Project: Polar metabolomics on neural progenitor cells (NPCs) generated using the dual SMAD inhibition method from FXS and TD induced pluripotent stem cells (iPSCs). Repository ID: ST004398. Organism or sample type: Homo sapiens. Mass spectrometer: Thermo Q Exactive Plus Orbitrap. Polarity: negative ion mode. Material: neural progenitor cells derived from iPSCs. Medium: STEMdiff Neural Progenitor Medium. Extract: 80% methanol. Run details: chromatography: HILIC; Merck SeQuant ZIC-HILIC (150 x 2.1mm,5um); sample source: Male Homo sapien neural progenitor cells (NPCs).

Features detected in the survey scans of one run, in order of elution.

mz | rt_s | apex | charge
84.019 | 781 | 4.3e5 | -
203.057 | 781 | 4.1e5 | -
199.073 | 781 | 4.0e5 | -
217.073 | 781 | 3.5e5 | -
169.051 | 781 | 3.5e5 | -
237.089 | 781 | 3.4e5 | -
182.056 | 781 | 3.3e5 | -
172.051 | 781 | 3.2e5 | -
141.029 | 781 | 3.2e5 | -
123.030 | 781 | 3.1e5 | -
118.003 | 781 | 3.1e5 | -
97.003 | 781 | 3.1e5 | -
155.035 | 781 | 2.9e5 | -
79.029 | 781 | 2.6e5 | -
174.041 | 781 | 2.6e5 | -
168.077 | 781 | 2.5e5 | -
119.035 | 781 | 2.4e5 | -
126.018 | 781 | 2.4e5 | -
102.018 | 781 | 2.4e5 | -
180.041 | 781 | 2.3e5 | -
206.068 | 781 | 2.2e5 | -
170.046 | 781 | 2.2e5 | -
108.032 | 781 | 2.2e5 | -
76.987 | 781 | 2.1e5 | -
187.073 | 781 | 2.1e5 | -
201.089 | 781 | 2.1e5 | -
93.044 | 781 | 2.0e5 | -
85.003 | 781 | 2.0e5 | -
197.057 | 781 | 2.0e5 | -
215.068 | 781 | 1.9e5 | -
112.003 | 781 | 1.9e5 | -
156.040 | 781 | 1.8e5 | -
139.061 | 781 | 1.8e5 | -
164.057 | 781 | 1.8e5 | -
137.071 | 781 | 1.7e5 | -
101.034 | 781 | 1.7e5 | -
139.014 | 781 | 1.7e5 | -
149.082 | 781 | 1.6e5 | -
165.066 | 781 | 1.6e5 | -
123.066 | 781 | 1.4e5 | -
